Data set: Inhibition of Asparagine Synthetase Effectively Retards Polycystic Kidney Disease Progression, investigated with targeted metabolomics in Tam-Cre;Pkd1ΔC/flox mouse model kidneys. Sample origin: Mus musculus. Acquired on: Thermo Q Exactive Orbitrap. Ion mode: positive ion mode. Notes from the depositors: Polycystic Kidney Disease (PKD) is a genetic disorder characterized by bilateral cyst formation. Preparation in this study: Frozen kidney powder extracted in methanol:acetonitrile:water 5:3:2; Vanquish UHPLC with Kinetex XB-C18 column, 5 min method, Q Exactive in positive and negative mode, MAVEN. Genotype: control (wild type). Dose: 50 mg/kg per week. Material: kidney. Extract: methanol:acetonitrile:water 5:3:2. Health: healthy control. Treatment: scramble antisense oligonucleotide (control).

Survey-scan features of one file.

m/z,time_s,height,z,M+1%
435.989,40,2.1e5,-,-
120.102,40,1.1e5,-,-
375.189,40,2.6e6,-,-
110.027,40,2.2e6,-,-
633.154,40,2.0e6,-,-
102.055,40,1.8e6,-,-
523.105,40,1.5e6,-,-
508.139,40,1.5e6,-,-
84.044,40,1.4e6,-,-
74.060,40,1.3e6,-,-
429.971,40,8.8e5,-,-
273.075,40,8.6e5,-,-
501.066,40,8.1e5,-,-
180.087,40,8.0e5,-,-
383.125,40,7.5e5,-,-
214.051,40,6.7e5,-,-
648.120,40,6.7e5,-,-
198.053,40,6.6e5,-,-
259.059,40,5.6e5,-,-
376.051,40,5.6e5,-,-
178.071,40,5.1e5,-,-
125.000,40,4.4e5,-,-
773.078,40,4.1e5,-,-
284.080,40,3.6e5,-,-
392.056,40,3.3e5,-,-
323.145,40,2.0e5,-,-
221.186,40,1.7e6,-,-
389.180,40,1.3e6,-,-
288.075,40,9.7e5,-,-
129.066,40,7.5e5,-,-
221.042,40,4.8e5,-,-
133.074,40,3.7e5,-,-
213.026,40,1.7e5,-,-
127.039,40,1.7e5,-,-
183.086,40,1.8e6,-,-
324.059,40,6.9e5,-,-
276.119,40,5.3e5,-,-
326.108,40,4.4e5,-,-
87.081,40,2.8e5,-,-
152.071,40,1.8e5,-,-
